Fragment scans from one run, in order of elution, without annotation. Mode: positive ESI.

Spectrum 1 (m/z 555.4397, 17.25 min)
# mz	Intensity
298.180	0.09
327.098	0.18
328.180	0.09
331.147	0.09
371.119	0.12
372.085	0.09
437.210	0.10
467.231	0.15
492.328	0.09
497.577	0.15
508.025	0.10
509.049	0.19
510.259	0.26
511.215	0.24
512.262	0.18
535.335	0.13
536.435	0.30
537.389	0.10
538.512	1.00
539.083	0.17
539.416	0.18
548.053	0.10

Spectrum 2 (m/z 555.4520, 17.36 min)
# mz	Intensity
262.777	0.09
270.272	0.08
282.323	0.11
298.270	0.10
311.262	0.09
327.238	0.10
329.084	0.10
349.209	0.07
361.095	0.09
371.151	0.26
394.272	0.09
404.230	0.08
451.241	0.08
467.243	0.09
509.337	0.09
510.205	0.08
511.154	0.24
520.522	0.19
536.345	0.25
537.160	0.09
538.450	1.00
539.455	0.14

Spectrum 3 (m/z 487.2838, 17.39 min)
# mz	Intensity
287.303	0.25
305.091	1.00
315.123	0.13
339.129	0.28
342.084	0.25
367.274	0.21
369.163	0.13
373.131	0.18
378.867	0.13
380.186	0.39
409.155	0.15
441.223	0.20
445.177	0.23
449.304	0.19
450.116	0.13
457.434	0.14
468.296	0.17
469.214	0.21
469.409	0.12
470.223	0.37
471.243	0.49
485.265	0.17

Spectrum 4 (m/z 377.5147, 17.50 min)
# mz	Intensity
155.084	0.06
157.102	0.09
183.140	0.12
185.100	0.09
195.102	0.07
197.112	0.10
209.099	0.10
213.137	0.12
223.105	0.09
227.147	0.10
237.187	0.12
251.147	0.55
252.142	0.14
253.143	0.35
269.135	0.09
279.169	0.12
283.221	0.14
293.187	1.00
294.177	0.23
297.229	0.14
307.221	0.21
335.197	0.06

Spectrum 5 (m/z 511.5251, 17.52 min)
# mz	Intensity
256.222	0.07
283.110	0.25
299.176	0.08
327.160	0.27
333.118	0.09
350.086	0.70
351.094	0.09
368.334	0.09
376.022	1.00
377.133	0.12
387.972	0.97
388.993	0.43
390.016	0.60
391.065	0.12
406.041	0.07
465.202	0.07
467.174	0.07
492.206	0.10
493.547	0.07
493.961	0.08
494.337	0.14
495.205	0.14

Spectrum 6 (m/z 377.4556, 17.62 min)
# mz	Intensity
157.087	0.07
171.035	0.13
183.069	0.20
195.057	0.11
196.017	0.08
197.179	0.09
213.107	0.09
225.158	0.09
237.165	0.07
241.212	0.09
251.150	0.53
252.148	0.29
252.839	0.07
253.215	0.34
254.103	0.07
283.197	0.20
293.229	1.00
294.158	0.27
297.245	0.09
307.120	0.16
335.282	0.15
349.399	0.09

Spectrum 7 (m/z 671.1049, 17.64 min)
# mz	Intensity
360.211	0.10
425.701	0.09
434.745	1.00
435.216	0.59
435.685	0.48
436.198	0.24
561.738	0.07
570.718	0.33
571.234	0.25
571.695	0.23
572.181	0.12
609.497	0.09
610.084	0.05
610.752	0.06
649.730	0.07
650.653	0.10
659.038	0.06
659.498	0.07
659.995	0.13
660.636	0.13
660.917	0.08
661.205	0.08

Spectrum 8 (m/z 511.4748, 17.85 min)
# mz	Intensity
283.232	0.11
314.364	0.06
327.135	0.11
350.051	0.79
351.008	0.17
376.065	0.76
377.151	0.14
388.032	1.00
389.054	0.33
390.034	0.55
391.032	0.06
469.950	0.07
470.307	0.07
488.671	0.08
489.682	0.11
490.077	0.08
490.788	0.07
492.232	0.15
493.240	0.15
494.080	0.13
495.207	0.09
496.194	0.07

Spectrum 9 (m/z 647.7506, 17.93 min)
# mz	Intensity
291.084	0.12
329.155	0.14
347.191	0.14
385.223	0.34
386.137	0.10
425.653	0.52
426.187	0.38
433.705	0.12
435.249	0.12
441.280	1.00
442.289	0.27
547.102	0.12
547.696	0.29
548.175	0.23
548.658	0.20
591.325	0.63
592.333	0.29
627.226	0.09
628.320	0.09
635.986	0.13
636.811	0.11
637.414	0.21

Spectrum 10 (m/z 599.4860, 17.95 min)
# mz	Intensity
197.132	0.66
284.897	0.75
371.116	0.57
382.173	0.55
403.450	0.66
411.308	0.57
420.778	0.65
517.336	0.80
525.471	0.60
536.688	0.78
541.341	0.52
543.432	0.56
555.236	0.97
557.286	0.77
571.379	0.57
572.890	0.77
574.160	0.76
580.160	0.70
580.358	0.91
580.700	0.89
581.950	1.00
590.844	0.56

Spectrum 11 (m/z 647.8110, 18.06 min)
# mz	Intensity
235.055	0.11
329.125	0.21
330.105	0.10
347.165	0.14
385.188	0.39
386.277	0.13
417.202	0.11
423.199	0.16
425.704	0.14
426.139	0.13
426.681	0.31
435.303	0.11
441.268	1.00
442.313	0.31
547.765	0.16
553.328	0.16
591.330	0.48
591.800	0.10
592.263	0.18
600.686	0.15
601.686	0.22
631.671	0.15

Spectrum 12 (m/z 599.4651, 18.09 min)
# mz	Intensity
305.085	0.40
317.250	0.49
321.209	0.39
393.303	0.44
397.205	0.42
436.335	0.45
449.112	0.50
459.523	0.45
500.184	0.40
526.178	0.57
543.365	0.37
546.304	0.56
555.064	1.00
555.397	0.50
558.471	0.41
563.062	0.38
569.307	0.48
577.675	0.78
579.553	0.43
580.558	0.59
581.235	0.84
588.899	0.73

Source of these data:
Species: Fungi
Mass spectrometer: amaZon X
Preparation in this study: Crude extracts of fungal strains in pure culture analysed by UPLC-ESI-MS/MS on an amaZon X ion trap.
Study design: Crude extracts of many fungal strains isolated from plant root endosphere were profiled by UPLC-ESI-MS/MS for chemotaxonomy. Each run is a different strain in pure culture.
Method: UPLC-ESI-MS/MS, amaZon X
Setting: root endosphere isolate
Material: crude extract of pure fungal culture
Study: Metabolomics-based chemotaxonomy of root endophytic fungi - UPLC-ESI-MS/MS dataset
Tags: Endophytes, Fungi
MassIVE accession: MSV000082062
